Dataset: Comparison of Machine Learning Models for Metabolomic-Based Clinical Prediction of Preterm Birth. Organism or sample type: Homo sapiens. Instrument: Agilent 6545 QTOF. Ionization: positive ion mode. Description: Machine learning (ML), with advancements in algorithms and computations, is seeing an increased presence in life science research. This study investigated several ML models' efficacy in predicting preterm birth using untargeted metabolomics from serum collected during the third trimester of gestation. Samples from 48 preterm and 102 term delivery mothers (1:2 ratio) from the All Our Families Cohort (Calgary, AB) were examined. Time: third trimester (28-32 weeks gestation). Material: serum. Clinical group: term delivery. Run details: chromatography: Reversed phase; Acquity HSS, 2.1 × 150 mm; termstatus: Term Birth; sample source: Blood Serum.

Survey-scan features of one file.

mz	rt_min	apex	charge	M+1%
112.991	7.44	9.5e2	-	-
319.082	7.44	9.2e2	-	-
313.096	7.44	8.5e2	-	-
243.941	7.44	7.9e2	-	-
456.283	7.44	6.3e2	2	57
145.122	7.44	5.3e2	-	-
376.184	7.44	5.2e2	-	-
350.219	7.44	5.2e2	-	-
357.192	7.44	5.1e2	-	-
191.997	7.44	5.0e2	-	-
456.075	7.44	4.9e2	-	-
525.254	7.44	4.1e2	-	-
511.232	7.44	4.0e2	-	-
192.945	7.44	3.8e2	-	-
439.084	7.44	3.6e2	-	-
359.184	7.44	3.6e2	-	-
423.198	7.44	3.5e2	-	-
393.079	7.44	3.0e2	-	-
365.124	7.44	9.1e2	-	-
574.174	7.44	5.4e2	-	-
362.898	7.44	4.0e2	-	-
288.289	7.44	3.9e2	-	-
231.143	7.44	3.8e2	-	-
321.166	7.44	3.0e2	-	-
485.260	7.44	3.0e2	-	-
276.156	7.45	1.2e3	-	-
183.069	7.45	1.0e3	-	-
366.181	7.45	8.0e2	-	-
606.239	7.45	6.3e2	-	-
226.951	7.45	4.7e2	-	-
237.110	7.45	4.5e2	-	-
305.911	7.45	3.7e2	-	-
299.145	7.45	3.4e2	-	-
98.976	7.45	4.1e2	-	-
179.070	7.45	3.8e2	-	-
304.149	7.46	5.5e2	-	-
128.115	7.46	4.9e2	-	-
223.130	7.46	3.7e2	-	-
245.114	7.47	1.2e3	-	-
369.223	7.47	6.3e2	-	-
86.518	7.47	4.1e2	-	-
381.186	7.47	3.1e2	-	-
289.140	7.47	7.4e2	-	-
307.151	7.47	4.5e2	-	-
185.153	7.47	4.0e2	-	-
361.198	7.47	3.4e2	-	-
290.268	7.48	1.4e3	-	-
293.172	7.48	7.9e2	-	-
251.162	7.48	5.5e2	-	-
313.197	7.48	8.0e2	-	-
151.567	7.48	5.3e2	-	-
281.135	7.48	5.3e2	-	-
315.177	7.48	3.6e2	-	-
385.182	7.49	5.5e2	-	-
303.156	7.49	5.1e2	-	-
310.201	7.49	3.4e2	-	-
293.135	7.50	8.4e2	-	-
261.145	7.50	5.2e2	-	-
359.203	7.50	3.5e2	-	-
237.146	7.50	1.5e3	-	-
356.881	7.50	3.6e2	-	-
284.155	7.51	7.2e2	-	-
403.229	7.51	3.4e2	-	-
263.161	7.52	1.3e3	-	-
211.131	7.52	6.8e2	-	-
311.146	7.52	6.2e2	-	-
279.156	7.52	4.6e2	-	-
163.112	7.52	4.6e2	-	-
396.240	7.53	5.6e2	-	-
277.140	7.53	4.9e2	-	-
295.187	7.53	4.2e2	-	-
484.793	7.53	3.9e2	-	-
179.105	7.53	3.1e2	-	-
233.106	7.54	8.3e2	-	-
550.331	7.55	3.8e2	-	-
418.755	7.55	3.8e2	-	-
484.292	7.55	7.7e2	-	-
295.151	7.55	4.4e2	-	-
64.016	7.55	3.2e2	-	-
462.278	7.56	9.8e2	2	50
440.768	7.56	4.1e2	-	-
288.252	7.56	3.6e2	-	-
184.986	7.56	3.5e2	-	-
272.257	7.57	5.8e2	-	-
528.318	7.57	4.9e2	2	70
418.252	7.57	7.1e2	-	-
440.266	7.58	7.5e2	-	-
681.437	7.58	3.7e2	-	-
725.463	7.58	3.2e2	-	-
259.094	7.58	8.3e2	-	-
506.305	7.58	7.2e2	2	50
214.918	7.58	3.2e2	-	-
148.562	7.59	8.5e2	-	-
103.955	7.59	3.9e2	-	-
145.035	7.59	3.0e2	-	-
192.942	7.59	3.5e2	-	-
239.125	7.60	1.4e3	-	-
407.203	7.60	1.3e3	-	-
302.214	7.60	7.4e2	-	-
261.107	7.60	6.3e2	-	-
309.145	7.60	5.7e2	-	-
374.226	7.60	5.5e2	-	-
423.196	7.60	4.0e2	-	-
572.344	7.60	3.6e2	-	-
281.135	7.61	4.6e2	-	-
136.060	7.61	3.6e2	-	-
68.993	7.62	1.4e3	-	-
199.133	7.62	4.9e2	-	-
305.910	7.62	3.7e2	-	-
332.183	7.62	3.9e2	-	-
289.177	7.63	6.6e2	-	-
301.140	7.63	5.5e2	-	-
265.140	7.63	3.5e2	-	-
335.182	7.64	1.6e3	-	-
409.218	7.65	9.5e2	-	-
367.172	7.65	4.7e2	-	-
277.921	7.65	3.1e2	-	-
172.169	7.65	6.0e2	-	-
302.268	7.66	3.8e2	-	-
288.289	7.66	1.6e3	-	-
286.143	7.66	1.2e3	-	-
184.003	7.66	4.5e2	-	-
110.009	7.67	4.0e2	-	-
229.198	7.67	3.7e2	-	-
285.169	7.68	7.7e2	-	-
249.109	7.68	3.9e2	-	-
277.141	7.68	8.7e2	-	-
267.157	7.68	6.6e2	-	-
98.097	7.68	6.3e2	-	-
385.182	7.68	3.8e2	-	-
315.215	7.68	3.3e2	-	-
182.575	7.69	4.2e2	-	-
289.140	7.70	6.0e2	-	-
245.266	7.70	5.3e2	-	-
231.907	7.70	3.6e2	-	-
279.156	7.70	8.2e2	-	-
206.117	7.70	4.6e2	-	-
203.104	7.71	1.0e3	-	-
181.123	7.71	4.0e2	-	-
343.294	7.71	3.8e2	-	-
252.184	7.71	3.1e2	-	-
285.257	7.71	1.1e3	-	-
268.187	7.72	1.3e3	-	-
297.129	7.72	6.5e2	-	-
231.063	7.73	6.3e2	-	-
106.005	7.73	3.2e2	-	-
133.575	7.73	3.1e2	-	-
253.140	7.73	7.6e2	-	-
265.141	7.73	3.1e2	-	-
237.146	7.74	7.2e2	-	-
333.164	7.74	4.2e2	-	-
271.190	7.74	1.1e3	-	-
208.133	7.74	1.1e3	-	-
289.200	7.75	9.0e2	-	-
164.078	7.75	5.4e2	-	-
180.102	7.75	8.7e2	-	-
184.591	7.75	5.5e2	-	-
229.263	7.75	3.8e2	-	-
423.197	7.75	3.2e2	-	-
145.035	7.75	3.0e2	-	-
451.229	7.76	1.4e3	1	22
321.145	7.76	3.3e2	-	-
220.934	7.76	3.2e2	-	-
304.284	7.76	9.9e2	-	-
347.145	7.76	3.3e2	-	-
177.006	7.76	3.3e2	-	-
265.177	7.77	3.8e2	-	-
363.213	7.78	4.0e2	-	-
64.016	7.78	3.2e2	-	-
302.268	7.79	1.4e3	1	18
122.963	7.79	5.0e2	-	-
255.167	7.80	9.4e2	-	-
158.002	7.80	4.7e2	-	-
72.937	7.81	4.3e2	-	-
172.169	7.81	6.8e2	-	-
235.130	7.81	6.0e2	-	-
283.151	7.81	4.2e2	-	-
321.165	7.82	3.0e2	-	-
242.284	7.83	6.1e2	-	-
943.988	7.83	3.6e2	-	-
81.521	7.84	1.4e3	-	-
313.161	7.84	5.3e2	-	-
356.881	7.84	3.6e2	-	-
180.136	7.84	1.7e3	-	-
391.207	7.84	3.6e2	-	-
405.187	7.84	3.4e2	-	-
367.209	7.84	3.2e2	-	-
281.172	7.85	5.4e2	-	-
119.068	7.85	4.8e2	-	-
139.581	7.85	4.0e2	-	-
309.166	7.85	3.8e2	-	-
359.182	7.85	3.3e2	-	-
483.255	7.85	1.8e3	1	26
214.253	7.85	4.3e2	-	-
253.177	7.86	1.3e3	-	-
250.114	7.86	5.6e2	-	-
110.009	7.86	3.6e2	-	-
251.125	7.86	8.4e2	-	-
209.115	7.86	5.7e2	-	-
369.225	7.86	3.2e2	-	-
